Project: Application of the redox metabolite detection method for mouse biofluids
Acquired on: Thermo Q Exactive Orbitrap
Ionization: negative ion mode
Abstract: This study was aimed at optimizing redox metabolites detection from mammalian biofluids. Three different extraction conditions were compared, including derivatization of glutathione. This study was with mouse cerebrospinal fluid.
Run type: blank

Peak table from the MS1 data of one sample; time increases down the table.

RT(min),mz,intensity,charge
1.30,75.009,4.4e4,-
1.30,96.058,4.2e4,-
1.30,323.164,3.9e4,-
1.30,273.886,3.3e4,-
1.30,137.968,3.1e4,-
1.30,247.172,3.0e4,-
1.30,135.057,3.0e4,-
1.32,237.139,2.6e5,-
1.32,239.133,2.0e5,-
1.32,239.151,1.1e5,-
1.32,237.145,1.0e5,-
1.32,237.154,4.8e4,-
1.32,214.111,3.8e4,-
1.32,154.016,3.4e4,-
1.32,313.082,3.1e4,-
1.32,340.180,2.8e4,-
1.34,241.220,2.7e5,-
1.34,292.122,2.8e4,-
1.35,170.084,3.0e5,1
1.35,261.135,1.3e5,-
1.35,225.127,1.0e5,-
1.35,300.149,9.8e4,-
1.35,329.191,6.4e4,-
1.35,250.039,6.2e4,-
1.35,207.116,6.1e4,-
1.35,134.949,5.8e4,-
1.35,84.010,5.4e4,-
1.35,432.224,4.8e4,-
1.35,131.036,3.9e4,-
1.35,130.089,3.7e4,-
1.35,266.142,3.6e4,-
1.35,339.069,3.5e4,-
1.35,215.058,3.4e4,-
1.35,444.203,3.1e4,-
1.35,283.122,3.1e4,-
1.35,368.195,2.9e4,-
1.37,314.143,3.3e4,-
1.37,233.106,1.5e5,-
1.37,114.936,1.3e5,-
1.37,259.109,8.8e4,-
1.37,321.110,6.5e4,-
1.37,165.094,3.4e4,-
1.37,158.084,3.2e4,-
1.37,116.073,3.0e4,-
1.37,155.037,3.0e4,-
1.40,237.114,2.9e5,-
1.40,100.987,2.2e5,-
1.40,237.110,1.4e5,-
1.40,154.053,4.8e4,-
1.40,218.133,4.1e4,-
1.40,387.191,4.0e4,-
1.40,382.212,3.8e4,-
1.40,408.174,3.2e4,-
1.42,238.142,3.9e4,-
1.42,256.122,3.2e4,-
1.42,227.132,3.1e4,-
1.42,240.116,3.1e4,-
1.42,234.109,3.0e4,-
1.42,151.053,2.8e4,-
1.45,167.060,4.0e5,-
1.45,237.116,3.4e5,1
1.45,193.053,1.8e5,-
1.45,297.156,9.4e4,-
1.45,308.173,9.1e4,-
1.45,131.073,5.4e4,-
1.45,280.239,5.2e4,-
1.45,278.143,4.4e4,-
1.45,240.090,3.6e4,-
1.45,100.042,3.5e4,-
1.45,224.031,3.3e4,-
1.46,475.261,1.6e5,-
1.47,237.140,2.4e5,-
1.47,91.021,1.9e5,-
1.47,237.106,1.8e5,-
1.47,157.120,1.7e5,-
1.47,166.042,1.1e5,-
1.47,448.217,8.9e4,-
1.47,201.079,8.5e4,-
1.47,93.020,6.3e4,-
1.47,312.148,6.2e4,-
1.47,348.188,5.1e4,-
1.47,149.063,4.9e4,-
1.47,173.085,4.7e4,-
1.47,340.207,4.7e4,-
1.47,283.259,4.0e4,-
1.47,311.181,3.9e4,-
1.47,290.032,3.7e4,-
1.47,116.961,3.7e4,-
1.47,196.906,3.5e4,-
1.47,207.105,3.3e4,-
1.47,223.079,3.0e4,-
1.50,237.145,3.9e5,-
1.50,237.113,3.3e5,1
1.50,124.946,3.2e5,-
1.50,256.239,3.1e5,-
1.50,265.151,2.5e5,-
1.50,258.116,2.1e5,-
1.50,239.161,1.4e5,-
1.50,239.166,8.7e4,-
1.50,166.073,7.0e4,-
